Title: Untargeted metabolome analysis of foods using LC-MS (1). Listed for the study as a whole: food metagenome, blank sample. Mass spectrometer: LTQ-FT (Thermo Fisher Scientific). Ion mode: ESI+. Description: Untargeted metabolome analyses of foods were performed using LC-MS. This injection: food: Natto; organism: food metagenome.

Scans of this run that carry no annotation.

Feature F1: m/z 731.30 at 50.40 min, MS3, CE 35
S >30%: 602.340, 686.225, 703.296, 713.410
M 5-30%: 498.346, 545.291, 558.332, 600.400, 629.284, 632.257, 638.277, 655.305, 683.428, 687.506

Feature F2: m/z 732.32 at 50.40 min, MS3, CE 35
S >30%: 602.376, 686.276, 687.368, 703.335, 704.335, 713.445
M 5-30%: 500.257, 545.265, 603.390, 629.140, 632.272, 638.148, 655.292, 714.416

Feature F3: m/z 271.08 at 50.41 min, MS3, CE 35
S >30%: 152.942, 215.109, 243.167
M 5-30%: 144.791, 148.923, 150.079, 153.818, 159.016, 216.084, 225.019, 229.275, 244.226, 252.994, 254.102

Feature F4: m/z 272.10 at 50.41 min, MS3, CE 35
S >30%: 152.928, 154.024, 216.160, 244.180
M 5-30%: 145.881, 149.075, 150.031, 151.086, 198.374, 215.146, 217.106, 226.103, 254.071, 255.195

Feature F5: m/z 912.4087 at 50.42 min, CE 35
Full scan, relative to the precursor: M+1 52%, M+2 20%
S >30%: 600.282, 731.339, 732.320
M 5-30%: 499.226, 500.238, 572.343, 573.374, 601.393, 685.328, 686.310, 703.338, 704.394, 894.347, 895.354

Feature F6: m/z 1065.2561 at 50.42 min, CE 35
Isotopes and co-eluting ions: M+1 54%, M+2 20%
S >30%: 843.863, 861.313, 862.486, 1001.332, 1025.290, 1032.350, 1046.557, 1047.582
M 5-30%: 844.547, 863.515, 900.042, 935.875, 1034.190, 1044.577

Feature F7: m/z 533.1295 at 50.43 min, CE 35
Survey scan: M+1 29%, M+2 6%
S >30%: 271.100, 272.057, 273.083
M 5-30%: 517.231
W <5%: 313.276, 314.125, 315.199, 379.071, 380.099, 381.244, 499.182, 516.022

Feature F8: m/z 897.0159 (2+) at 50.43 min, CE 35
S >30%: 775.143, 831.426
M 5-30%: 718.518, 725.606, 761.037, 766.069, 832.027, 1449.744, 1450.828, 1548.986
W <5%: 669.256, 784.243, 817.865, 1549.953

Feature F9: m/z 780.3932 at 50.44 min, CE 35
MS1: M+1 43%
S >30%: 550.140, 649.284
M 5-30%: 341.724, 347.310, 376.007, 417.356, 526.256, 532.333, 621.392, 631.490, 718.617, 723.573, 744.645, 762.519

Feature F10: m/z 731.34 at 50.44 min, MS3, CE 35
S >30%: 602.310, 703.395, 713.373
M 5-30%: 500.346, 545.303, 575.290, 600.304, 629.255, 632.332, 638.239, 655.260, 686.235, 687.488, 714.347

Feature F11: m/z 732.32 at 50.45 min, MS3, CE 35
S >30%: 602.333, 603.452, 687.399, 703.324, 704.392, 713.394, 714.350
M 5-30%: 545.271, 629.213, 632.128, 633.223, 638.300, 655.277, 686.460

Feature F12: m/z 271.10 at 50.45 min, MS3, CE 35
S >30%: 148.902, 152.857, 215.094, 216.113, 243.060, 254.218
M 5-30%: 144.998, 154.052, 159.023, 173.011, 187.973, 225.542, 244.015, 253.044

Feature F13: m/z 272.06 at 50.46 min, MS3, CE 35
S >30%: 152.970, 153.906, 216.048, 244.180
M 5-30%: 148.989, 149.914, 150.796, 215.081, 217.092, 226.050, 229.060, 245.167, 254.082, 255.112

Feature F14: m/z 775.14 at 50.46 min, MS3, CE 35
S >30%: 718.329, 719.007
M 5-30%: 606.050, 653.341, 660.046, 661.982, 668.911, 704.623, 709.291, 721.413, 725.524, 752.384, 760.758, 761.481

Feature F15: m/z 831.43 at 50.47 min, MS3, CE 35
S >30%: 718.366, 775.009
M 5-30%: 602.429, 606.646, 717.414, 719.575, 725.484, 752.000, 760.810, 765.848, 766.640, 781.953, 813.847, 817.496

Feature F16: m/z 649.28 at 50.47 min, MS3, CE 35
S >30%: 502.494, 514.248, 631.296
M 5-30%: 280.241, 298.227, 415.118, 445.225, 463.357, 466.232, 532.067, 550.364, 621.507

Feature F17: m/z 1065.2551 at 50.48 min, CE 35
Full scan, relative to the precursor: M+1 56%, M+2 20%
S >30%: 665.272, 844.486, 862.458, 899.301, 1005.250, 1019.627
M 5-30%: 669.399, 699.445, 802.874, 849.602, 859.474, 941.196, 959.559, 999.366

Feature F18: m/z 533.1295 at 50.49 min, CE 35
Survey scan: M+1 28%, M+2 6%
S >30%: 271.094, 272.091, 273.127
M 5-30%: 517.265
W <5%: 313.188, 314.252, 315.225, 380.177, 381.139, 499.125, 516.188

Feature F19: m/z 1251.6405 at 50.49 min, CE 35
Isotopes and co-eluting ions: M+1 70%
S >30%: 676.495, 759.411, 810.152, 831.557, 850.497, 907.379, 1030.091, 1123.651, 1128.381, 1136.064, 1150.448, 1201.790, 1214.392, 1233.956

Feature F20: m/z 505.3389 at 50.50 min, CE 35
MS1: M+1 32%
S >30%: 226.999, 279.204, 340.234, 374.109
M 5-30%: 245.193, 261.131, 295.213, 329.200, 459.246, 487.157
W <5%: 199.047, 233.222, 392.247, 495.965

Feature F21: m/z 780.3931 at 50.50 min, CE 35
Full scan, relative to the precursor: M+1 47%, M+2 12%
S >30%: 631.089, 649.326
M 5-30%: 445.202, 458.224, 476.162, 518.409, 550.053, 554.433, 587.341, 616.409, 621.538, 663.485, 667.546, 761.533

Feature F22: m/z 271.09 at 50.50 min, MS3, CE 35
S >30%: 149.027, 152.975, 215.139, 216.160, 243.173, 253.112
M 5-30%: 149.999, 154.025, 159.017, 187.022, 225.118, 226.181, 244.139, 254.179

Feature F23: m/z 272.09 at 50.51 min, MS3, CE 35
S >30%: 148.991, 152.886, 153.997, 215.090, 216.112, 217.144, 244.118, 245.175, 254.276
M 5-30%: 145.960, 149.997, 155.069, 187.242, 198.140

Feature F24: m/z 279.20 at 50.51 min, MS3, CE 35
S >30%: 120.022, 165.976, 233.124
M 5-30%: 85.962, 261.290, 262.259
W <5%: 117.855, 132.072

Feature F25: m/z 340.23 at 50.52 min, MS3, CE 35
S >30%: 227.104, 295.112
W <5%: 199.139, 295.925

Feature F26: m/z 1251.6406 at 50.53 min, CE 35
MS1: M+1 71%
S >30%: 846.671, 988.685, 1110.565, 1111.702, 1136.510, 1233.704
M 5-30%: 918.394, 929.479, 1038.662, 1162.075, 1170.183, 1185.329, 1188.871, 1197.481

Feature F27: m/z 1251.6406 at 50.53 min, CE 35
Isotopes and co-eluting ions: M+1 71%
S >30%: 813.589, 934.096, 1029.642, 1070.585, 1097.187, 1110.298, 1111.580, 1112.652, 1136.192, 1192.611, 1223.015, 1234.711, 1237.737
M 5-30%: 1243.930

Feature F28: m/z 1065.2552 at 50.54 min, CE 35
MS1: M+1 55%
S >30%: 630.305, 848.666, 862.550, 899.159, 1021.867
M 5-30%: 514.585, 521.886, 552.483, 701.253, 767.825, 795.555, 826.865, 916.106, 977.792

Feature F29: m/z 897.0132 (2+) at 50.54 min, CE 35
S >30%: 775.104, 831.659
M 5-30%: 669.206, 718.683, 725.492, 727.711, 765.967, 1449.786, 1450.854
W <5%: 662.079, 761.248, 781.760, 817.378, 823.098

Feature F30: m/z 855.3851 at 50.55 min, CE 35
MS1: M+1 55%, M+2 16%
S >30%: 674.311
M 5-30%: 499.200, 515.409, 543.248, 575.280, 581.256, 598.372, 646.409, 673.695, 685.354, 837.440
W <5%: 488.362, 498.302, 629.309
